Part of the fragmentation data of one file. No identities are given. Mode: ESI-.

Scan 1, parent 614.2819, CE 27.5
61.988:100 551.249:3

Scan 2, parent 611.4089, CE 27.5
58.368:34 70.590:37 70.593:100 87.434:34 131.016:36 238.186:33 292.147:31

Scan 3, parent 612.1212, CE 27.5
61.988:100 88.988:5 96.960:3 169.015:2 227.035:19 255.030:31 256.036:4 284.033:51 285.040:11 300.999:2 549.125:70 550.127:7

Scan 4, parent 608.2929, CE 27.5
61.988:100

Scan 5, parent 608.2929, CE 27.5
61.988:100

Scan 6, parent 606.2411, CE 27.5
57.034:3 59.014:2 61.988:8 71.014:3 96.960:4 101.025:2 107.014:3 123.009:9 125.025:13 139.004:2 140.011:2 151.004:6 168.006:3 169.014:16 543.244:100 544.248:11

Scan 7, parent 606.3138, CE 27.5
61.988:100

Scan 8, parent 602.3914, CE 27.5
61.988:100 69.756:2

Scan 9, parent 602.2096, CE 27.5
61.988:15 107.014:11 123.009:7 125.025:16 135.045:7 150.032:13 151.004:9 165.056:17 168.006:5 169.014:21 194.993:7 195.066:15 211.025:15 271.046:25 359.150:6 476.093:12 539.214:100 540.217:11

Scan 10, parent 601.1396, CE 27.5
78.959:58 96.960:24 96.970:100 259.022:6 601.141:4

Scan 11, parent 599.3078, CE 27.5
59.014:3 61.988:4 137.061:13 152.048:4 165.056:100 166.059:4 171.103:10 209.118:9 419.244:2 437.254:41 438.258:4 599.307:24

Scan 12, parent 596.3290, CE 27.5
61.988:100

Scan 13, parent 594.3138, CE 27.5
61.988:100

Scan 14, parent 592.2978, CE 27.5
61.988:100

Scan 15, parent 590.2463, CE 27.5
61.988:100

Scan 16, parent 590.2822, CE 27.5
61.988:100

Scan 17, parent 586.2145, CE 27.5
61.988:19 71.014:3 95.014:3 96.960:4 123.009:13 125.025:13 135.045:14 151.004:9 152.137:3 165.019:4 169.014:20 179.035:15 301.035:5 302.039:5 313.058:3 523.219:100 524.218:15 538.218:5

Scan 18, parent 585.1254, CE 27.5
59.014:11 61.988:17 71.014:10 107.014:21 119.050:16 123.009:27 125.025:98 139.004:10 151.004:50 169.014:100 211.025:17 271.061:13 300.027:16 313.057:48 433.077:9 439.088:40 523.218:19 585.121:76

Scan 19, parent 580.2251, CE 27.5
61.988:100

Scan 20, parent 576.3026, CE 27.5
61.988:100

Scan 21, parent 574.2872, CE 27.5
61.988:100

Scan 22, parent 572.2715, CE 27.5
61.988:100

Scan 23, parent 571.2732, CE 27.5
61.988:7 99.926:13 100.934:3 115.921:100 116.921:3 116.929:4 287.222:2 299.992:3 315.015:2 471.347:3 555.242:3 571.273:72

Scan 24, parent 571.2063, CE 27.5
59.014:2 79.957:5 95.952:3 96.960:100 254.982:4 273.080:3 299.991:6 315.015:6 571.207:53

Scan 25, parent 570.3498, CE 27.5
61.988:100

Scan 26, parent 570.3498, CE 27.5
61.988:100

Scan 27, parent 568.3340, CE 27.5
61.988:100

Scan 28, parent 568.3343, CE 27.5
61.988:100

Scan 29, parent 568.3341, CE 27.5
61.988:100 508.357:2

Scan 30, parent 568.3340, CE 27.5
61.988:100

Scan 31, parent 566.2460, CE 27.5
61.988:100

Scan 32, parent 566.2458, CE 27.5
61.988:100

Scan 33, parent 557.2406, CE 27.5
75.009:24 80.965:10 82.961:8 135.030:53 137.025:6 163.004:8 176.011:5 189.020:11 189.991:6 192.007:7 301.000:7 393.208:12 409.202:26 411.218:9 421.202:100 422.206:11 439.212:17 467.205:7

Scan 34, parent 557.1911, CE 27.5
59.014:3 61.988:4 79.957:5 95.952:2 96.960:100 123.009:3 125.025:16 165.056:2 168.007:2 169.014:14 254.981:4 300.999:11 509.208:3 513.199:4 557.189:51

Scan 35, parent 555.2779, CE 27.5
61.988:2 99.926:26 100.934:3 115.921:58 116.921:2 116.929:3 519.159:1 537.269:2 555.279:100

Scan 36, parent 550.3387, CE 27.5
59.014:3 61.988:100

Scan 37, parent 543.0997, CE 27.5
60.993:11 88.988:71 107.014:4 123.009:10 124.017:12 125.025:23 135.045:3 139.004:4 139.040:4 151.004:5 168.006:5 169.014:34 183.030:4 300.999:27 302.003:5 313.056:9 453.104:100 454.106:7

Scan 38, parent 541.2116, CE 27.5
99.926:9 116.929:100 117.929:5

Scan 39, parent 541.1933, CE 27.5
59.014:43 71.014:10 85.030:3 89.025:4 101.025:9 107.014:3 113.024:4 123.009:10 125.025:13 135.045:5 139.004:4 151.004:7 169.014:16 179.036:5 389.182:43 481.172:7 523.180:5 541.190:100

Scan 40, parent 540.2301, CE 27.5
59.014:5 61.988:100 319.228:14

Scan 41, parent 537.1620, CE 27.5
59.014:12 71.014:9 107.014:20 123.009:28 125.025:69 139.004:7 151.004:18 161.097:11 169.014:100 179.108:21 203.108:11 211.025:12 223.098:17 313.056:10 325.129:24 385.151:34 493.171:46 537.157:58

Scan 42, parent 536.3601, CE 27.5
61.988:100 71.074:2 180.042:4 207.067:2 473.363:6

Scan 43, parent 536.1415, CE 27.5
61.988:100

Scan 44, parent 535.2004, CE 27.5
59.014:12 99.926:12 116.929:100 117.929:4

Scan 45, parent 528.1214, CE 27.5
59.014:5 61.989:6 89.025:5 96.960:7 101.024:5 123.009:11 125.025:22 151.004:5 168.007:4 169.014:33 211.025:16 249.041:4 271.046:25 275.020:4 300.999:9 331.067:5 465.125:100 466.128:9

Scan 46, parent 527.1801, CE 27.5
59.014:5 71.014:9 78.986:4 79.957:8 80.965:53 94.981:12 101.024:4 122.976:5 125.025:7 134.976:4 148.992:5 152.986:7 164.986:10 169.014:6 183.139:5 225.007:19 271.046:4 527.178:100

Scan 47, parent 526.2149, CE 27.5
61.988:100

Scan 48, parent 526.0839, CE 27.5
61.988:25 111.145:3 151.004:9 229.184:3 243.030:8 255.029:16 256.033:4 271.025:42 272.031:3 300.028:78 301.035:35 336.331:3 371.230:3 410.106:3 463.088:100 464.090:12 498.003:3

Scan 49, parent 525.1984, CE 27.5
59.014:27 71.014:15 89.025:12 101.025:10 107.014:11 113.025:9 123.009:38 125.025:50 139.004:11 151.004:22 168.007:10 169.014:62 211.025:15 271.046:19 373.187:17 481.209:23 507.188:23 525.203:100

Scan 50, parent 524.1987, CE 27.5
61.988:100

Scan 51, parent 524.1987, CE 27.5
61.988:100

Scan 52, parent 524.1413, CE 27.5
59.014:3 61.988:100

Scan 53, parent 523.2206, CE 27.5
59.014:3 60.993:17 61.988:5 87.009:2 88.988:100 96.960:2 125.025:5 433.223:26 434.226:2 485.328:8

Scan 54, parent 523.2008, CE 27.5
61.988:4 99.926:9 116.929:100 117.929:4 479.243:6

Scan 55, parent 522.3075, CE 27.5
61.988:100

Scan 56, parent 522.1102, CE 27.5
61.988:13 69.878:7 71.014:4 74.991:5 96.960:6 123.009:5 125.025:24 138.020:32 151.004:5 168.006:5 169.014:42 211.025:29 271.046:50 275.019:7 300.999:13 313.057:13 459.114:100 460.119:11

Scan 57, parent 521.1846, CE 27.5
99.926:9 116.929:100 117.929:4

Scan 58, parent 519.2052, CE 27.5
90.927:3 99.926:12 116.929:100 149.882:3 205.057:3 238.764:3 472.058:4

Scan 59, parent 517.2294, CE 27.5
59.014:81 61.988:17 71.014:38 71.050:15 73.029:16 85.030:18 89.024:18 101.024:28 113.025:19 117.056:100 135.045:28 161.045:13 169.014:11 179.035:15 181.124:13 187.113:13 225.114:32 517.227:78

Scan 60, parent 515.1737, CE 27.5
65.913:3 90.935:3 99.926:11 116.929:100 123.081:4 125.061:3 227.165:3 301.218:5 458.065:3 471.312:13

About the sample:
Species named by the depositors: Syzygium hancei
Mass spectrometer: Q Exactive
Project: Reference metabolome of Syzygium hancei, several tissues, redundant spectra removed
